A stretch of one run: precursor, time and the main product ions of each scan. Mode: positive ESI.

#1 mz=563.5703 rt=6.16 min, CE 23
202.0775 3
397.3304 3
563.5697 100

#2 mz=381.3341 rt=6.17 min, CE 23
50.0655 1
72.9590 1
73.0917 1
100.9781 1
202.0773 4
223.8611 1
381.3340 100

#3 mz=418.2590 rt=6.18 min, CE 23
116.1493 16
118.9918 17
180.9196 16
184.1127 14
202.0779 100
363.6830 18

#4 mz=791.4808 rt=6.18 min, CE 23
88.9781 1
184.0734 14
185.0764 1
202.0778 2
449.2024 1
449.2478 1
467.2135 1
556.6907 1
606.5546 4
632.0852 1
675.7285 1
773.5861 1
791.4808 100

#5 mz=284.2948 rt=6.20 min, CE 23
202.0778 1
284.2945 100

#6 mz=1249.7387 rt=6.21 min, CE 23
202.0775 1
1249.7390 100

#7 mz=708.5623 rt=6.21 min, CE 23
184.0734 10
202.0782 5
227.2005 100
314.0852 6
708.5593 15

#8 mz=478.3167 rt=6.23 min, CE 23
71.0681 23
75.0369 18
76.8755 20
91.0247 22
114.9891 22
123.9437 21
202.0778 100

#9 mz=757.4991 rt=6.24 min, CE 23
120.9660 13
130.9003 4
149.0449 6
184.0737 13
202.0780 18
221.0849 10
225.0440 9
239.0952 10
281.0517 17
295.1036 7
299.0617 72
311.2581 8
313.2741 17
325.2740 15
327.2898 7
336.0659 6
341.0177 9
347.2562 5
355.0702 33
359.0288 27
382.4217 4
415.0360 28
419.2172 15
426.9015 5
429.0878 50
431.2168 43
433.2327 92
445.2324 100
447.2482 56
459.2479 11
503.1072 45
757.4987 58

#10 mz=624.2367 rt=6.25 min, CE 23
95.0855 20
134.0838 20
202.0773 100
225.0412 21
238.1208 19
253.3154 23
295.1038 35

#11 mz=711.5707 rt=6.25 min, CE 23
89.0301 2
105.8824 2
116.0795 2
184.0734 2
191.9854 2
202.0780 7
210.1487 4
226.0227 2
333.3228 2
587.5439 2
666.5112 9
711.5700 100

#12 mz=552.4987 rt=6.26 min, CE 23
78.0073 27
94.9581 27
97.8954 29
121.1017 28
202.0779 87
233.2265 43
251.0586 28
261.2219 50
273.9571 29
279.2148 33
279.2328 96
296.2581 98
324.9853 35
552.5019 100

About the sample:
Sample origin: Homo sapiens
Instrument: Thermo Orbitrap Exploris 240
Study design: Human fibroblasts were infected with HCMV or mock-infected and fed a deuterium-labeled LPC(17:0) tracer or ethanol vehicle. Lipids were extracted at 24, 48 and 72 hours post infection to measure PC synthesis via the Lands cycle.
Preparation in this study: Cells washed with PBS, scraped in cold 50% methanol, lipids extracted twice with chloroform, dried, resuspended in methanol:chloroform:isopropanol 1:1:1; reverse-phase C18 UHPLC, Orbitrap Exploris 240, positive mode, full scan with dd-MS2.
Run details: material: cultured fibroblast cells; strain: HFF-hTERT fibroblasts; treatment: HCMV infection (TB40/E-GFP); time: 72 hours post infection
Data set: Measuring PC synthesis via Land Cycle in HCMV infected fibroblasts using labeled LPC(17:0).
